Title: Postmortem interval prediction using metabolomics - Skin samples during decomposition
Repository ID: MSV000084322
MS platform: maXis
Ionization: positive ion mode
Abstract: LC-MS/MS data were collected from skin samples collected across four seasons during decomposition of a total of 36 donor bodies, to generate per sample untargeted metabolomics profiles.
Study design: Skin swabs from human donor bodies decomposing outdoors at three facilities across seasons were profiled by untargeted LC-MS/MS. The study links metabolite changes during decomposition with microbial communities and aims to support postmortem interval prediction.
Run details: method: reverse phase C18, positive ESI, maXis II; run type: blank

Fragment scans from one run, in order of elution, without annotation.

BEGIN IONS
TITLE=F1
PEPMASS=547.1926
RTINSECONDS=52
233.049 24
233.078 117
234.077 30
337.010 30
337.102 999
338.047 36
338.106 211
339.105 26
END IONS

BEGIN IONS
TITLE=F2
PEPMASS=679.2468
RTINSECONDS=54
337.034 29
337.104 611
338.106 78
339.074 22
365.020 38
365.133 999
366.144 218
367.134 53
END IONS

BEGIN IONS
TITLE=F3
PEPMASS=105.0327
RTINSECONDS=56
105.035 999
105.066 206
105.197 34
END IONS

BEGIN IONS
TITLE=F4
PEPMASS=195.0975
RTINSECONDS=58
93.058 90
98.062 36
177.168 69
188.963 112
195.096 999
END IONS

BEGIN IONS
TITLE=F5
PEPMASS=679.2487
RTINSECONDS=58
243.095 24
337.105 491
338.100 129
365.134 999
366.143 243
367.137 73
END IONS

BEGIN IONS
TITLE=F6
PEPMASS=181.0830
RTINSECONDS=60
102.967 169
165.096 157
181.080 999
END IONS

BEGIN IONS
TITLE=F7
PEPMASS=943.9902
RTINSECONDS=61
175.989 71
257.094 67
337.070 58
459.119 51
650.303 52
657.967 54
731.318 61
790.999 48
902.020 71
943.994 999
END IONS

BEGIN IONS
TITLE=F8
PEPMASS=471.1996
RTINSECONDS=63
132.090 138
233.017 96
233.050 232
233.080 742
234.077 174
261.067 263
261.106 999
262.115 318
327.178 87
337.087 112
END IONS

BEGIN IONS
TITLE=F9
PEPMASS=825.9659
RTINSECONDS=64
264.891 132
267.162 118
268.836 99
358.830 130
492.883 116
581.841 128
581.938 149
718.099 106
823.021 96
825.967 999
END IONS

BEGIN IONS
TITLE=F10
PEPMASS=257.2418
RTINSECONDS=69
83.065 304
83.083 327
103.064 313
117.094 424
139.106 262
163.074 999
164.082 368
237.224 276
239.184 295
247.084 318
END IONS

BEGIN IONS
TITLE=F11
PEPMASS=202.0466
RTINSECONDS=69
138.148 69
180.001 202
202.044 999
END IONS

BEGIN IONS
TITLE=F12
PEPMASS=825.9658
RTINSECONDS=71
245.897 103
264.817 136
266.886 126
337.103 113
360.869 129
419.926 90
451.916 94
569.419 107
581.921 132
825.975 999
END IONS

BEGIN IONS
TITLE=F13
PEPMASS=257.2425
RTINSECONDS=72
89.064 257
93.070 474
103.072 444
149.130 343
163.075 999
215.031 282
239.100 353
239.130 802
247.056 298
247.090 353
END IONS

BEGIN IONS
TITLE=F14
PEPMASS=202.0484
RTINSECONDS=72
172.901 132
175.149 179
177.963 102
187.093 193
202.048 999
END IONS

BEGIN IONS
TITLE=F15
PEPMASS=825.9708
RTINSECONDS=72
247.921 152
254.933 125
313.132 125
314.064 131
378.899 142
467.176 125
467.904 134
581.903 156
693.945 361
825.977 999
END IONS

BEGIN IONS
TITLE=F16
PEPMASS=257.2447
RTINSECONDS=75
89.059 149
101.063 155
117.091 134
163.078 355
164.076 389
165.081 162
198.018 165
239.244 134
251.078 134
257.248 999
END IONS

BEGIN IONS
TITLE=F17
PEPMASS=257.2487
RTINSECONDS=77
143.096 123
163.040 130
163.072 768
220.215 113
229.066 125
241.053 143
247.055 118
247.078 183
250.940 120
257.248 999
END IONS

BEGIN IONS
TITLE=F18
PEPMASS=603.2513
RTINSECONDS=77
261.095 132
337.086 115
337.110 144
339.208 92
345.166 130
365.012 94
365.133 999
366.127 227
381.155 123
451.962 112
END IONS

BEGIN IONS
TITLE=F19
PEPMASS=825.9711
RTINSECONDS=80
252.924 190
332.950 161
338.105 174
338.889 148
339.758 135
348.947 154
355.914 135
559.208 148
693.967 177
825.975 999
END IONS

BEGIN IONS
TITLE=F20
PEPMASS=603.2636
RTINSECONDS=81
261.072 104
261.112 451
275.109 133
337.103 289
339.227 113
365.084 102
365.130 999
366.145 397
445.160 117
601.279 99
END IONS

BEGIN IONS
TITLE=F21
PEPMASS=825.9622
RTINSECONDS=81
175.987 88
230.933 94
263.912 103
357.873 104
449.911 200
469.428 133
581.925 97
582.953 90
693.920 117
825.968 999
END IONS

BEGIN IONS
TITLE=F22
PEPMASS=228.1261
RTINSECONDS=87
97.096 201
105.032 198
149.059 999
150.051 187
153.094 266
195.046 205
211.091 431
212.094 198
222.981 158
END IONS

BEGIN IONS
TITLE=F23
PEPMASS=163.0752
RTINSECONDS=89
105.034 564
163.075 999
END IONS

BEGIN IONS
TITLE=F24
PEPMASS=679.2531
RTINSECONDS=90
233.074 22
337.103 489
338.067 53
338.111 98
365.137 999
366.140 206
END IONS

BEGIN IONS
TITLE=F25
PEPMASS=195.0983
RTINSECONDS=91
151.076 138
195.099 999
END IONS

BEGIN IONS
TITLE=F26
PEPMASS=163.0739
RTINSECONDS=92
101.095 68
105.032 361
106.026 50
163.071 999
END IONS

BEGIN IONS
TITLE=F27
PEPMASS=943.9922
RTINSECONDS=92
321.913 37
328.748 38
337.103 37
399.118 36
413.893 38
483.190 39
484.537 43
663.349 43
901.976 49
943.992 999
END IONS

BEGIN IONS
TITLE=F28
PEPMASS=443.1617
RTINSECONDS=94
203.037 44
233.077 999
234.037 33
234.081 206
235.050 36
235.074 34
267.057 35
285.061 58
403.180 41
441.211 36
END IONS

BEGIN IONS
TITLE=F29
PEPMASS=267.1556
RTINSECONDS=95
99.110 945
165.160 854
183.106 999
190.109 890
215.015 636
248.098 963
249.141 908
263.036 690
END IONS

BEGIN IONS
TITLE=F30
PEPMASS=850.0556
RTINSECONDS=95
233.078 165
327.013 168
337.107 324
338.112 186
368.953 253
635.956 171
655.932 192
675.961 248
808.009 999
808.995 245
END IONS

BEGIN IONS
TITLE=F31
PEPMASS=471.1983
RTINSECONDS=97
163.022 121
233.078 604
261.048 144
261.104 999
262.114 296
263.120 114
303.001 104
327.233 142
338.095 131
365.138 129
END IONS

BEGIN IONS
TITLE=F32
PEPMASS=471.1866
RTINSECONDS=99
160.988 122
193.085 174
212.103 124
233.076 488
234.086 136
259.085 148
261.113 999
262.091 260
262.111 251
269.148 106
END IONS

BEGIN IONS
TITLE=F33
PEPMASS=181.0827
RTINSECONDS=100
141.940 224
181.083 999
END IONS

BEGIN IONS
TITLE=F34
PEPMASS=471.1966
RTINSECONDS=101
129.105 150
163.064 148
191.069 95
207.037 119
233.072 472
261.105 999
262.114 166
263.869 161
297.047 121
340.122 185
END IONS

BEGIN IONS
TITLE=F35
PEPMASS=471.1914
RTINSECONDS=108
233.019 76
233.072 225
234.082 76
261.107 999
262.109 231
263.074 66
263.111 72
337.108 128
437.124 80
468.856 74
END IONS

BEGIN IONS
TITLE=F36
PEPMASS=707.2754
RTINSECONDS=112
163.076 92
247.069 44
337.107 51
365.065 105
365.136 999
366.041 49
366.103 134
366.146 224
383.009 46
463.199 48
END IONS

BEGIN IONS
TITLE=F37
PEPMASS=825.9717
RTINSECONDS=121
228.069 156
245.886 144
263.894 237
335.891 129
337.905 161
367.912 164
451.917 159
469.894 204
695.945 235
825.977 999
END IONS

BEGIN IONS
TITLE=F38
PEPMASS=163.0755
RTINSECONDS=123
105.004 62
105.034 968
139.986 117
163.073 999
END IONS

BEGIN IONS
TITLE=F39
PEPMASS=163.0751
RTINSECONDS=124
105.034 240
163.076 999
END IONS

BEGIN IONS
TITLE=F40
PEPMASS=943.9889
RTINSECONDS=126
340.781 122
400.658 83
424.418 140
425.780 130
453.091 87
480.989 134
548.017 99
588.000 101
789.981 107
943.985 999
END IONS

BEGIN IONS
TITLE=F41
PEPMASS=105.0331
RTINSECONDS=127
105.006 319
105.030 999
105.068 257
END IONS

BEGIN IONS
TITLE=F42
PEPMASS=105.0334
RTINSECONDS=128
105.033 999
END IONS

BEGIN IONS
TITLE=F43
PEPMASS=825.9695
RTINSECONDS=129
259.923 465
263.905 571
283.928 447
337.103 999
359.906 341
431.934 422
447.255 298
574.310 335
693.962 633
695.836 434
END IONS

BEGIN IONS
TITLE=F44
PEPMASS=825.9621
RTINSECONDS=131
245.885 155
250.904 166
262.878 124
319.925 157
337.109 240
471.932 177
511.925 171
689.971 138
693.958 132
825.972 999
END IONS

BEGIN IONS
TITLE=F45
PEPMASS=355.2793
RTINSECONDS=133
100.032 54
105.032 162
160.994 162
197.980 143
282.257 131
326.197 216
327.174 181
337.225 127
338.298 162
355.278 999
END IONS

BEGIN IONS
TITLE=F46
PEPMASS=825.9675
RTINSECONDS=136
249.881 174
264.889 218
297.905 209
337.081 183
338.905 197
365.141 192
508.958 154
581.944 360
583.840 232
825.974 999
END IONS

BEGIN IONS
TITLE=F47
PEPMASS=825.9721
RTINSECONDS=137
243.895 158
245.881 233
246.921 133
359.865 135
508.988 133
513.093 178
559.312 125
579.799 161
581.933 251
825.965 999
END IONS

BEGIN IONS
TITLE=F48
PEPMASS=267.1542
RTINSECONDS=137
133.100 999
137.130 852
181.133 852
212.060 606
227.126 835
229.164 900
231.190 917
253.977 295
265.121 900
END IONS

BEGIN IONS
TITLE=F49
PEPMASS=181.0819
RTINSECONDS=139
88.929 196
95.075 275
97.958 177
104.931 181
157.975 215
159.944 230
159.966 196
175.974 181
175.994 155
181.078 999
END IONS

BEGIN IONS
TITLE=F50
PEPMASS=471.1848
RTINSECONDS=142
231.102 111
233.079 516
259.096 84
261.078 143
261.111 999
262.114 195
327.203 81
329.144 91
389.081 94
427.098 86
END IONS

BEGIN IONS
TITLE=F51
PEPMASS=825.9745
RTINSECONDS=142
215.971 106
245.892 300
257.953 98
283.879 110
345.949 97
579.922 94
601.920 102
693.976 148
695.935 84
825.970 999
END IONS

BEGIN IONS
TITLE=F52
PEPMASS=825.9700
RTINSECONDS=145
240.936 110
244.871 85
263.900 125
277.892 122
337.892 166
467.941 107
539.351 114
582.948 90
762.029 87
825.963 999
END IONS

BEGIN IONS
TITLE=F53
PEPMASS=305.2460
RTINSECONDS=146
145.085 999
163.157 626
204.040 703
222.049 637
241.118 648
263.048 527
276.827 812
289.231 549
301.157 527
303.073 527
END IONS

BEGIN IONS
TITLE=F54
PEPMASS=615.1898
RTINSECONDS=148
275.158 24
279.092 34
301.074 196
302.055 44
308.852 34
333.992 28
336.972 30
337.104 999
338.108 287
339.108 47
END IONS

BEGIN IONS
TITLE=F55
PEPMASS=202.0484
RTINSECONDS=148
79.910 32
95.089 98
113.041 95
168.109 72
175.027 95
178.976 38
183.023 21
184.144 91
202.048 999
END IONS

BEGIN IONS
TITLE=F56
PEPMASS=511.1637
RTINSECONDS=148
112.116 74
233.078 999
234.078 157
291.127 70
301.071 350
302.075 180
303.049 128
337.102 186
338.101 70
511.157 70
END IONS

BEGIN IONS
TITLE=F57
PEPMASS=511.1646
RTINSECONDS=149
176.958 96
233.043 211
233.078 999
234.084 143
300.990 116
301.041 141
301.068 133
337.089 102
337.114 151
467.209 92
END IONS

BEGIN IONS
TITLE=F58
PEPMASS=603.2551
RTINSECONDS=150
261.060 106
261.083 248
261.111 460
265.143 108
337.099 174
364.973 96
365.060 140
365.134 999
366.137 307
387.014 98
END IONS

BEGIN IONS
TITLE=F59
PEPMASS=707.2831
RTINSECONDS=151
338.097 44
365.081 236
365.136 999
366.140 302
407.057 48
409.052 41
411.024 52
425.120 47
443.053 60
566.860 44
END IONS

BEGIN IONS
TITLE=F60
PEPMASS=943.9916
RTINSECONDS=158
238.929 60
271.989 59
390.164 63
424.464 50
499.989 52
578.262 51
657.960 52
663.333 89
881.379 58
943.995 999
END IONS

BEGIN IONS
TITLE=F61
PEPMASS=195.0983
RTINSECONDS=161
153.091 74
189.042 66
190.992 56
195.098 999
END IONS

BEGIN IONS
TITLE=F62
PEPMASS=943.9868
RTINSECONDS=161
217.083 700
307.082 778
334.105 999
337.082 791
338.086 869
368.339 688
441.142 623
459.890 986
498.070 610
727.000 558
END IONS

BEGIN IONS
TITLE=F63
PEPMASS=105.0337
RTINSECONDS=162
81.035 144
105.034 999
END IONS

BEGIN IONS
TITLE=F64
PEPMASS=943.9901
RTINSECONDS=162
236.876 39
238.959 56
323.147 39
430.973 47
469.015 60
527.261 41
638.121 43
648.286 45
677.942 47
943.995 999
END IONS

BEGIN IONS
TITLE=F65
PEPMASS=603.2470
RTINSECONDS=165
242.992 100
261.114 226
289.181 110
290.812 110
311.189 119
337.112 156
338.093 114
365.134 999
366.131 164
409.010 107
END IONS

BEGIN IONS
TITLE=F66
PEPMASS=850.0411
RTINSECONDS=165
233.975 265
248.911 283
337.117 279
338.975 305
443.933 296
583.976 296
807.915 340
808.005 999
809.031 371
850.036 818
END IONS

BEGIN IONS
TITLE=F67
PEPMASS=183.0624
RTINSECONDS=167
97.988 40
99.042 83
141.945 38
155.107 44
159.905 43
159.944 42
159.969 171
166.127 100
177.979 57
183.062 999
END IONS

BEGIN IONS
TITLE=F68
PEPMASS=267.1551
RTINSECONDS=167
119.068 136
129.088 147
130.980 131
151.083 181
174.993 107
203.027 134
223.203 105
251.191 136
265.231 129
267.153 999
END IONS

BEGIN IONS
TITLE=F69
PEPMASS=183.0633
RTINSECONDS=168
97.952 126
99.975 99
135.119 106
141.958 117
159.962 220
160.957 158
161.005 119
165.058 119
165.089 126
183.061 999
END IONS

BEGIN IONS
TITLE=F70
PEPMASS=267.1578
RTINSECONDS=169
133.091 88
160.988 115
165.149 108
167.069 103
197.019 115
209.108 206
215.026 118
223.215 164
249.108 159
267.156 999
END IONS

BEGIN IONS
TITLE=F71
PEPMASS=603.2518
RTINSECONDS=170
172.994 122
175.981 131
211.133 118
248.975 116
261.111 325
337.105 298
365.076 187
365.141 999
366.134 521
367.137 118
END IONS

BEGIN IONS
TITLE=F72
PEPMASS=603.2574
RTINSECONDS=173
261.103 313
267.054 93
337.104 217
337.205 93
339.216 220
365.081 203
365.139 999
366.142 237
395.078 155
407.045 154
END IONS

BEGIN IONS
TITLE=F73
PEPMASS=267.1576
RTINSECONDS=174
99.072 999
105.032 794
125.117 617
147.079 617
177.074 999
180.143 764
199.063 676
215.015 661
249.129 779
265.265 573
END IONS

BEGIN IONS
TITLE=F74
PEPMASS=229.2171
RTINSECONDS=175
105.010 151
138.143 203
149.061 666
150.066 278
160.094 182
166.143 182
210.178 155
211.096 999
211.992 237
212.097 240
END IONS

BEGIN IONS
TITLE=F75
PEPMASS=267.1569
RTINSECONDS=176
139.002 642
167.076 642
186.104 999
189.172 702
195.171 666
235.060 666
248.251 678
249.032 999
250.155 773
251.078 595
END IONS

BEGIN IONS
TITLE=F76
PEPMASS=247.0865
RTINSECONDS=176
105.069 111
124.089 162
126.103 150
153.078 121
175.059 115
194.107 95
219.074 93
237.080 97
237.099 188
247.083 999
END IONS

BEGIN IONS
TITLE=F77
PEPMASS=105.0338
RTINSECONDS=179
105.002 105
105.034 999
105.069 128
105.391 58
END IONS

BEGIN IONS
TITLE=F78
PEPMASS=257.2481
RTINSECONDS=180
113.055 168
125.098 254
135.115 205
163.078 438
187.016 180
219.078 168
237.224 192
240.134 246
240.150 225
257.249 999
END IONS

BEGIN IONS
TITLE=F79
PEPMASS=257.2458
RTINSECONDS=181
105.036 188
110.107 169
163.077 188
171.036 204
205.183 169
235.097 156
238.188 175
239.117 188
247.083 156
257.244 999
END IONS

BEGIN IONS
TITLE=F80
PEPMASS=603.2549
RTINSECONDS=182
233.080 146
261.108 690
277.039 161
285.077 128
319.157 146
337.100 524
339.218 243
365.135 999
366.069 135
366.132 413
END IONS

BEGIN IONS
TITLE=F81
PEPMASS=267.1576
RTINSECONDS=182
109.101 149
120.089 147
160.988 107
205.074 127
209.076 96
245.023 107
245.057 142
249.136 116
250.145 92
267.154 999
END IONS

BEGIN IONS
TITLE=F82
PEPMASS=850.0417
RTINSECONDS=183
175.987 285
219.087 270
249.889 259
339.922 225
391.089 252
675.981 267
807.927 240
808.005 999
809.021 346
850.052 886
END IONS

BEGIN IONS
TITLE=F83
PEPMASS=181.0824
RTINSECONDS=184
87.949 254
89.066 207
105.036 169
123.052 172
156.970 163
159.969 348
163.091 188
163.123 999
164.136 247
175.988 185
END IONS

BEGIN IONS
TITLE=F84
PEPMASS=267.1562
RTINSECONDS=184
95.107 151
191.064 151
209.054 151
218.076 157
235.087 206
239.012 186
261.058 195
263.002 165
265.092 139
267.155 999
END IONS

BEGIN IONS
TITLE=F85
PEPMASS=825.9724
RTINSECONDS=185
192.070 134
245.891 225
260.950 125
263.881 157
337.084 175
341.940 120
447.819 125
544.246 125
822.999 179
825.970 999
END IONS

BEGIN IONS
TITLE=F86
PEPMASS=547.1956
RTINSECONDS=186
233.078 176
234.082 23
336.997 48
337.103 999
337.193 22
338.105 304
339.094 22
END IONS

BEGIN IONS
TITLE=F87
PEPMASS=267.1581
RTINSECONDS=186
105.035 112
119.075 150
197.104 166
229.059 150
245.043 182
247.216 131
248.187 144
249.145 166
261.096 182
267.154 999
END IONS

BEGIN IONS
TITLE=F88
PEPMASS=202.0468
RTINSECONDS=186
119.092 964
125.101 999
178.996 421
183.120 246
185.120 596
END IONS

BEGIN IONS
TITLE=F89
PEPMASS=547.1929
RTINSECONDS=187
233.075 106
337.104 999
338.054 26
338.108 199
339.110 27
END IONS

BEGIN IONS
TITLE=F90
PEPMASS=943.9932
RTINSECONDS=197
233.072 71
244.893 77
256.781 74
321.214 68
357.236 75
428.136 83
435.087 64
641.058 87
663.352 62
944.002 999
END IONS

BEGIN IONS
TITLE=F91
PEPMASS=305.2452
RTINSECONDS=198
197.041 428
201.150 530
212.179 428
217.067 479
244.053 489
266.033 438
282.030 449
283.022 999
283.047 377
303.137 357
END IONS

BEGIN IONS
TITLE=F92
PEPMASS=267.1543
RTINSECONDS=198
163.050 518
169.036 462
177.100 613
223.014 528
244.034 566
245.044 490
249.128 651
249.186 471
251.179 547
265.240 999
END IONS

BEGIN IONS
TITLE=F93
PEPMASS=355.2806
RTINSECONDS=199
211.099 261
222.052 188
230.122 220
243.053 160
303.162 183
321.213 179
330.161 252
331.912 101
353.408 55
355.277 999
END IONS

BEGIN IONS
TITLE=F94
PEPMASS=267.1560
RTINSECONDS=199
191.133 904
222.927 961
227.001 848
229.064 961
243.108 810
249.137 697
249.157 735
251.200 999
END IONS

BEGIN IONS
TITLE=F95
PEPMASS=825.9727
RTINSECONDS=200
261.902 161
302.147 156
335.903 207
537.172 164
545.126 153
581.888 196
581.918 161
693.958 180
739.981 169
825.974 999
END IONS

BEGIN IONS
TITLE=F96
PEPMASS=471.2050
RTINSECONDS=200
105.019 178
105.032 140
227.062 140
233.021 122
233.059 519
233.077 486
260.984 170
261.109 999
262.122 130
359.196 130
END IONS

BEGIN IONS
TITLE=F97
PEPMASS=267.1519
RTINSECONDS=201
105.030 162
181.195 162
187.017 153
209.124 207
215.006 267
245.046 162
249.140 333
251.116 153
263.038 159
267.153 999
END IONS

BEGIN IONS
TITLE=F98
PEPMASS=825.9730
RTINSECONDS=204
233.050 147
247.922 159
254.961 117
265.916 117
312.931 131
315.894 156
581.929 240
693.954 182
695.930 126
825.973 999
END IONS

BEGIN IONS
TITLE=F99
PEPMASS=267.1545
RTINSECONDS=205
119.082 146
174.995 171
207.053 193
213.105 196
215.021 202
223.181 162
249.148 227
251.195 159
265.000 131
267.151 999
END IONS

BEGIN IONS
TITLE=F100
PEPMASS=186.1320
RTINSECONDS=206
79.025 164
105.036 157
105.076 132
123.951 137
127.091 185
145.107 182
146.959 321
163.113 999
167.111 104
181.127 382
END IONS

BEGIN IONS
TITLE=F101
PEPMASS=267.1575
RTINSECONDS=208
127.115 222
155.101 215
167.093 172
210.048 238
227.070 288
231.123 212
239.008 182
243.048 162
265.237 195
267.154 999
END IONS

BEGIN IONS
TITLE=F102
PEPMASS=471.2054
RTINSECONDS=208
149.070 158
233.025 91
233.075 640
241.082 99
261.056 97
261.111 999
262.110 167
285.051 131
337.110 194
437.108 95
END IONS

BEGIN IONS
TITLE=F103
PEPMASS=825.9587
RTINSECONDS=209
227.017 712
245.901 912
247.919 999
261.914 750
266.885 824
479.047 724
541.166 762
583.935 862
693.924 837
711.948 887
END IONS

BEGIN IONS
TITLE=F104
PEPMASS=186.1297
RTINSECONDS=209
103.058 116
121.072 100
127.098 125
130.945 100
143.998 125
145.103 293
163.113 999
169.117 151
181.119 362
186.132 583
END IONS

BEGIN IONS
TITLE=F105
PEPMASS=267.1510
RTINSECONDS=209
140.975 876
157.111 722
167.972 676
181.117 692
208.094 799
215.022 676
227.203 999
239.060 876
245.056 722
265.245 722
END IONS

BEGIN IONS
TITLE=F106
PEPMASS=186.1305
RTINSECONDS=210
111.079 156
141.120 153
144.965 177
145.096 186
163.070 153
163.113 999
169.073 153
181.056 242
181.087 245
181.103 192
END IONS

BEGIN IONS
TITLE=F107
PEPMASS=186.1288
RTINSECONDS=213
86.073 244
107.046 175
121.068 214
146.098 162
163.075 280
163.116 492
169.085 191
181.099 458
181.127 669
186.127 999
END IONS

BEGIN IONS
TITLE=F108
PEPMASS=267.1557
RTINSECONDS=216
127.077 402
149.112 427
164.116 327
179.073 377
193.044 289
193.159 251
198.011 251
243.099 433
249.143 999
251.207 258
END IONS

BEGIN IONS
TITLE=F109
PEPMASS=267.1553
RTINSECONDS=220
115.076 184
147.986 135
173.079 144
198.027 98
235.193 129
247.041 158
248.248 92
251.184 106
263.067 123
267.155 999
END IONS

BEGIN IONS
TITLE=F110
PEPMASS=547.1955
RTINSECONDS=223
233.079 145
234.078 34
337.102 999
338.106 164
339.109 27
END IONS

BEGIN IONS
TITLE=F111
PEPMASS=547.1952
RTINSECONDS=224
233.027 23
233.077 182
234.074 20
337.026 40
337.104 999
338.059 56
338.105 149
END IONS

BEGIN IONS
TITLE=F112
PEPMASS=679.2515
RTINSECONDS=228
337.104 465
338.105 77
339.105 22
365.134 999
366.136 207
367.145 42
END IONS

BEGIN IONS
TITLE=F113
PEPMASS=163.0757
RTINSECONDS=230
105.035 435
163.076 999
END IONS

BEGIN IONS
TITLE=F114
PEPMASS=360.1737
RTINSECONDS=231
105.035 200
163.032 46
163.074 999
164.078 189
233.085 59
299.266 32
301.129 32
313.096 54
339.222 35
344.160 38
END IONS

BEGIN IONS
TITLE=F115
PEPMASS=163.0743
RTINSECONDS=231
89.059 326
98.971 346
105.016 229
105.035 999
106.029 320
144.041 281
END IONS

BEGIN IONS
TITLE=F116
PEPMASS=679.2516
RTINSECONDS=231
337.104 495
338.109 115
365.036 21
365.135 999
366.139 258
367.136 50
END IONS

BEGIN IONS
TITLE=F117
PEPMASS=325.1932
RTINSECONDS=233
85.100 305
167.075 301
167.146 213
213.176 205
241.214 192
247.234 289
265.247 213
282.993 188
300.025 192
325.197 999
END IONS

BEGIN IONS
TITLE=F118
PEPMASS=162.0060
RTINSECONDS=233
91.047 184
101.098 184
105.032 999
133.068 213
END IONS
